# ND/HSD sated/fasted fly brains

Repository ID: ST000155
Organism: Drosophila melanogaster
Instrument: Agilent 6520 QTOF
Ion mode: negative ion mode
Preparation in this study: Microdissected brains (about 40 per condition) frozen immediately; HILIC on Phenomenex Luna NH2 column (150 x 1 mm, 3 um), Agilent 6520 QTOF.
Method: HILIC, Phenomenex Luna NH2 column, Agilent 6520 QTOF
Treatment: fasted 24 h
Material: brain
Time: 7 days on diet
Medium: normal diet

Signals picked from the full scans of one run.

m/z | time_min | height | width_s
326.966 | 19.14 | 2.1e3 | 8
421.004 | 19.16 | 9.5e3 | 8
498.980 | 19.16 | 5.4e3 | 9
428.991 | 19.16 | 3.0e3 | 9
174.045 | 19.21 | 2.4e4 | 7
172.962 | 19.22 | 2.4e4 | 7
175.049 | 19.22 | 6.0e3 | 7
396.871 | 19.22 | 5.2e3 | 9
154.952 | 19.24 | 1.6e4 | 7
286.916 | 19.24 | 2.1e3 | 7
348.909 | 19.26 | 2.1e3 | 11
606.075 | 19.27 | 1.3e4 | 10
425.082 | 19.29 | 2.8e3 | 10
252.918 | 19.29 | 2.8e3 | 7
310.907 | 19.29 | 2.6e3 | 10
335.903 | 19.29 | 2.3e3 | 22
155.952 | 19.29 | 2.1e3 | 13
258.922 | 19.31 | 4.6e3 | 18
173.958 | 19.31 | 2.9e3 | 24
366.928 | 19.34 | 4.6e3 | 10
336.899 | 19.36 | 8.7e3 | 17
288.950 | 19.36 | 5.7e3 | 9
565.048 | 19.37 | 8.8e3 | 8
232.925 | 19.41 | 1.1e4 | 15
396.865 | 19.41 | 6.5e3 | 15
292.893 | 19.41 | 6.4e3 | 20
208.934 | 19.41 | 2.6e3 | 9
286.912 | 19.41 | 2.6e3 | 14
156.946 | 19.41 | 2.2e3 | 21
474.844 | 19.42 | 4.3e3 | 26
412.307 | 19.44 | 6.6e3 | 12
275.089 | 19.46 | 2.6e3 | 5
306.076 | 19.46 | 2.1e3 | 18
502.009 | 19.51 | 1.5e4 | 6
579.986 | 19.51 | 5.8e3 | 7
517.028 | 19.51 | 4.1e3 | 6
597.997 | 19.51 | 2.3e3 | 6
657.964 | 19.51 | 2.3e3 | 6
424.034 | 19.52 | 1.3e4 | 6
439.050 | 19.52 | 3.6e3 | 5
406.022 | 19.52 | 2.9e3 | 7
346.056 | 19.54 | 1.2e5 | 8
361.075 | 19.54 | 2.9e4 | 8
368.038 | 19.54 | 4.6e3 | 8
360.074 | 19.54 | 3.5e3 | 8
384.009 | 19.54 | 2.9e3 | 6
693.121 | 19.54 | 2.8e3 | 6
112.937 | 19.56 | 2.5e3 | 12
444.032 | 19.57 | 7.1e3 | 8
291.084 | 19.57 | 6.9e3 | 7
466.014 | 19.57 | 2.2e3 | 6
187.001 | 19.64 | 3.2e3 | 13
121.030 | 19.66 | 2.2e5 | 18
165.020 | 19.66 | 1.9e5 | 18
77.041 | 19.66 | 1.4e4 | 19
284.978 | 19.66 | 2.4e3 | 13
176.940 | 19.76 | 3.6e3 | 26
216.928 | 19.79 | 3.0e3 | 23
272.872 | 19.81 | 2.1e3 | 31
194.945 | 19.86 | 3.0e3 | 22
236.905 | 19.87 | 3.3e3 | 24
232.917 | 19.89 | 2.7e3 | 6
254.915 | 19.91 | 2.8e3 | 23
174.948 | 19.92 | 2.3e4 | 33
296.873 | 19.92 | 2.4e3 | 17
434.821 | 19.92 | 2.2e3 | 9
232.922 | 19.94 | 3.8e3 | 8
374.848 | 19.94 | 3.1e3 | 11
234.914 | 19.96 | 1.1e4 | 12
390.867 | 19.96 | 3.9e3 | 12
330.900 | 19.96 | 3.4e3 | 10
338.888 | 19.96 | 2.7e3 | 16
398.855 | 19.96 | 2.1e3 | 11
312.891 | 19.97 | 8.7e3 | 11
252.924 | 19.97 | 6.1e3 | 13
294.883 | 19.97 | 4.2e3 | 11
372.857 | 19.97 | 3.7e3 | 13
338.892 | 19.97 | 2.9e3 | 12
408.878 | 19.97 | 2.5e3 | 9
291.084 | 19.99 | 9.5e3 | 18
386.033 | 20.16 | 8.7e3 | 9
305.069 | 20.32 | 4.4e3 | 10
611.144 | 20.34 | 3.6e4 | 9
633.125 | 20.34 | 3.6e3 | 10
272.882 | 20.36 | 1.0e4 | 12
306.075 | 20.36 | 3.1e3 | 32
649.099 | 20.36 | 2.4e3 | 8
194.908 | 20.37 | 1.0e4 | 12
350.859 | 20.37 | 3.5e3 | 13
643.116 | 20.42 | 5.2e3 | 10
270.882 | 20.42 | 2.1e3 | 24
370.020 | 20.57 | 2.1e3 | 13
362.051 | 20.59 | 1.8e4 | 10
194.935 | 20.66 | 3.2e3 | 22
270.879 | 20.66 | 2.1e3 | 10
210.918 | 20.71 | 2.7e3 | 80
335.901 | 20.72 | 2.8e3 | 49
347.040 | 21.02 | 2.8e4 | 10
502.994 | 21.02 | 7.1e3 | 9
425.018 | 21.02 | 4.1e3 | 8
580.971 | 21.02 | 3.3e3 | 9
275.017 | 21.32 | 3.0e3 | 11
208.934 | 21.42 | 2.4e3 | 30
286.912 | 21.44 | 2.9e3 | 49
476.839 | 21.44 | 2.3e3 | 83
194.937 | 21.46 | 2.5e3 | 52
294.993 | 21.61 | 3.2e3 | 14
372.970 | 21.62 | 6.9e3 | 17
301.014 | 21.64 | 1.5e4 | 14
456.967 | 21.64 | 6.4e3 | 17
417.096 | 21.64 | 2.5e3 | 15
196.037 | 21.64 | 2.4e3 | 11
197.040 | 21.66 | 8.1e4 | 13
378.991 | 21.66 | 3.3e4 | 16
191.020 | 21.66 | 1.5e4 | 15
116.026 | 21.66 | 1.3e4 | 13
300.017 | 21.66 | 4.1e3 | 14
377.993 | 21.67 | 8.6e3 | 17
134.037 | 21.67 | 2.6e3 | 13
208.934 | 21.99 | 2.6e3 | 34
210.917 | 22.01 | 3.7e3 | 46
270.881 | 22.01 | 2.3e3 | 119
294.887 | 22.04 | 2.5e3 | 57
274.881 | 22.06 | 2.5e3 | 31
270.879 | 22.07 | 2.3e3 | 14
323.933 | 22.14 | 5.8e3 | 13
167.979 | 22.16 | 5.1e3 | 11
401.910 | 22.16 | 3.7e3 | 12
245.956 | 22.16 | 3.7e3 | 11
227.945 | 22.16 | 2.2e3 | 11
210.921 | 22.31 | 2.7e3 | 9
116.965 | 22.31 | 2.1e3 | 8
208.936 | 22.66 | 2.3e3 | 10
426.022 | 22.69 | 1.1e4 | 12
441.041 | 22.69 | 9.8e3 | 12
440.041 | 22.69 | 2.5e3 | 10
274.881 | 22.71 | 2.7e3 | 38
274.883 | 22.77 | 2.1e3 | 11
270.885 | 22.84 | 2.1e3 | 7
517.037 | 22.92 | 2.3e3 | 22
345.009 | 23.16 | 2.4e3 | 14
338.987 | 23.17 | 3.0e3 | 15
312.900 | 23.36 | 3.2e3 | 21
230.530 | 23.39 | 2.2e3 | 11
194.939 | 23.49 | 3.8e3 | 101
175.043 | 23.51 | 8.5e3 | 329
172.958 | 23.52 | 8.3e4 | 266
154.948 | 23.52 | 5.6e4 | 269
116.963 | 23.52 | 3.0e3 | 79
533.812 | 23.52 | 2.1e3 | 277
132.936 | 23.54 | 2.9e3 | 52
214.914 | 23.57 | 2.4e3 | 64
155.947 | 23.61 | 6.4e3 | 236
234.919 | 23.61 | 6.1e3 | 213
210.919 | 23.61 | 4.2e3 | 166
173.958 | 23.62 | 9.1e3 | 241
156.946 | 23.62 | 5.2e3 | 98
312.899 | 23.62 | 4.0e3 | 159
318.888 | 23.62 | 2.6e3 | 143
232.925 | 23.66 | 2.4e4 | 296
257.925 | 23.66 | 3.3e3 | 219
192.903 | 23.66 | 2.8e3 | 104
258.921 | 23.69 | 1.2e4 | 276
233.925 | 23.69 | 4.1e3 | 265
274.881 | 23.69 | 3.6e3 | 71
534.809 | 23.71 | 6.9e3 | 310
270.881 | 23.71 | 3.4e3 | 262
536.807 | 23.76 | 2.6e3 | 294
259.921 | 23.77 | 2.3e3 | 268
136.937 | 23.79 | 1.4e4 | 241
166.023 | 23.79 | 2.6e3 | 62
442.016 | 23.84 | 2.3e3 | 16
380.905 | 23.94 | 2.1e3 | 267
577.819 | 24.21 | 2.6e3 | 381
579.816 | 24.44 | 2.7e3 | 274
166.023 | 24.44 | 2.2e3 | 106
430.834 | 25.34 | 2.2e3 | 172
210.920 | 25.37 | 3.6e3 | 35
457.831 | 26.56 | 2.6e3 | 253
210.920 | 26.82 | 3.5e3 | 79
552.818 | 26.82 | 2.5e3 | 238
192.904 | 26.89 | 2.1e3 | 111
880.023 | 26.99 | 2.7e3 | 53
318.888 | 27.01 | 2.7e3 | 96
1041.042 | 27.01 | 2.3e3 | 10
441.872 | 27.01 | 2.3e3 | 34
580.814 | 27.02 | 2.2e3 | 252
638.783 | 27.02 | 2.1e3 | 282
397.865 | 27.04 | 7.4e3 | 282
476.840 | 27.04 | 5.5e3 | 285
415.876 | 27.04 | 2.1e3 | 4
335.902 | 27.06 | 8.8e3 | 262
398.863 | 27.06 | 5.8e3 | 282
293.891 | 27.06 | 4.3e3 | 107
294.889 | 27.06 | 4.1e3 | 251
208.935 | 27.06 | 3.6e3 | 85
337.898 | 27.07 | 9.3e3 | 243
440.872 | 27.07 | 5.8e3 | 255
370.868 | 27.07 | 5.6e3 | 232
519.849 | 27.07 | 2.8e3 | 247
